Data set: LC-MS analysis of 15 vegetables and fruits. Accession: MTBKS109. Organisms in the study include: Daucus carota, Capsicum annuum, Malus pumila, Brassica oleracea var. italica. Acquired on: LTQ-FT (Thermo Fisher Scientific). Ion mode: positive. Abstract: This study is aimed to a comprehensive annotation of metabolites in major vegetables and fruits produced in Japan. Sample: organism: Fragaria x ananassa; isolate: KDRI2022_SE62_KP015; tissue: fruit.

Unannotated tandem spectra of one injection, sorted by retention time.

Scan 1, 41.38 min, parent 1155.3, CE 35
Intense at m/z 419.2,577.2,694.3,696.2,867.4,927.3,931.3,993.4,1001.8,1136.7.

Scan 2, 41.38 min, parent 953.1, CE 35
Intense at m/z 277.1,427.2,453.1,471.0,597.0.
Moderate at m/z 302.9,615.1,916.9,917.8,935.2.

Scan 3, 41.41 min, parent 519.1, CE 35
Intense at m/z 271.1.
Faint at m/z 433.2,475.1.

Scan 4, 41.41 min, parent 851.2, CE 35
Intense at m/z 409.1,561.1,563.0,579.0.
Moderate at m/z 407.2,435.1,543.0,697.4,725.0,833.0.

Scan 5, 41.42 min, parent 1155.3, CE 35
Intense at m/z 512.4,513.3,577.6,699.2,847.5,864.4,991.0,992.3,1028.2,1137.3.

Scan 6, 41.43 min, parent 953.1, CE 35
Intense at m/z 427.1,453.0,470.9,597.1,615.1.
Moderate at m/z 277.1,303.1,381.1,579.0,916.7.

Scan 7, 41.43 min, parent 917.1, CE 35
Intense at m/z 427.1,453.0.
Moderate at m/z 303.1,435.0,615.1.
Faint at m/z 355.3,471.0,597.0,804.9,832.7.

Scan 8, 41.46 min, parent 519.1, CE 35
Intense at m/z 271.1.
Faint at m/z 433.1,475.2.

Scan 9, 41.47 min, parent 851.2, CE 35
Intense at m/z 561.0,579.2.
Moderate at m/z 381.2,407.1,425.2,435.0,437.2,543.2,563.1,699.0.

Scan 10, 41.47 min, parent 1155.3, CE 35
Intense at m/z 975.9,997.3,1016.4,1134.7.
Moderate at m/z 434.3,451.3,577.2,603.2,713.8,867.3.

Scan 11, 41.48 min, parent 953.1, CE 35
Intense at m/z 426.9,453.1,471.0.
Moderate at m/z 277.1,435.0,447.2,597.0,615.1,916.9,935.0.

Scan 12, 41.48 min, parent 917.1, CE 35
Intense at m/z 427.1,453.2.
Moderate at m/z 303.2,371.1,381.2,409.1,455.2,614.8,868.2,898.0.

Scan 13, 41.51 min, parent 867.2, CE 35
Intense at m/z 409.2,577.1,579.1,589.1,704.4,715.2,741.2.
Moderate at m/z 301.1,535.2,849.0.

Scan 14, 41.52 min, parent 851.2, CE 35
Intense at m/z 425.1,561.0,579.0.
Moderate at m/z 273.0,381.3,407.2,561.9,563.0,580.1,698.8.

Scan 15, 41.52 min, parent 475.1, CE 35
Intense at m/z 271.1.

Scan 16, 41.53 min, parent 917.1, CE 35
Intense at m/z 453.1.
Moderate at m/z 427.2,471.1,615.2.
Faint at m/z 303.1,363.0,435.1,517.0,561.3,816.5.

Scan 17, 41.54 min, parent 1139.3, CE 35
Intense at m/z 349.0,393.0,545.3,572.7,579.2,697.1,819.0,861.3,867.2,974.1.

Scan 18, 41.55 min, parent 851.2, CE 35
Intense at m/z 561.0,562.1,579.1,580.1.
Moderate at m/z 381.1,407.2,425.1,543.1,563.2,697.1.

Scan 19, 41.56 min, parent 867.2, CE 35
Intense at m/z 407.2,535.1,577.2,579.1,589.1,704.2.
Moderate at m/z 289.2,425.2,839.0,849.3.

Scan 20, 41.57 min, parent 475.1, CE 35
Intense at m/z 271.0.

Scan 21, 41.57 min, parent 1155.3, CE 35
Intense at m/z 453.3,577.2,579.2,689.4,865.0,867.3,877.4.
Moderate at m/z 539.4,866.5,1003.4.

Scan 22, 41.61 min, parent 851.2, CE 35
Intense at m/z 425.0,561.0,562.1,579.0.
Moderate at m/z 381.2,407.2,437.2,543.0,563.2,699.2.

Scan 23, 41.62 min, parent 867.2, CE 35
Intense at m/z 428.3,453.1,577.0,578.0,579.1,580.1,715.6,716.3,723.8,804.8.

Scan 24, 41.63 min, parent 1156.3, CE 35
Intense at m/z 576.7,577.4,579.0,867.2.
Moderate at m/z 410.2,585.9,681.6,1028.6,1029.8,1080.9.

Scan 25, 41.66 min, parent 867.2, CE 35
Intense at m/z 407.1,577.0,577.9,579.2,580.1,715.0,716.0.
Moderate at m/z 425.3,571.0,698.3.

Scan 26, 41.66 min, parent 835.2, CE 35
Intense at m/z 391.2,545.0.
Moderate at m/z 285.1,403.2,409.0,421.2,509.3,527.2,563.0,817.1.

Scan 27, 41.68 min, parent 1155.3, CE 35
Intense at m/z 409.1,575.1,577.1,579.0,679.5,741.9,752.3,866.8,964.3,1003.2.

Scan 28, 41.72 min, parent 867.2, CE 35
Intense at m/z 409.2,577.0,578.2,579.1,589.0,697.0,715.1,849.4.
Moderate at m/z 410.3,580.0.

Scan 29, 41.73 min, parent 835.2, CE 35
Intense at m/z 421.2,527.0,545.0.
Moderate at m/z 391.2,403.2,409.2,433.1,509.3,563.2,817.1.

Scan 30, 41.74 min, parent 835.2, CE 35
Intense at m/z 421.2,527.0,545.0,546.1.
Moderate at m/z 391.1,403.3,404.3,410.2,509.2,528.1.
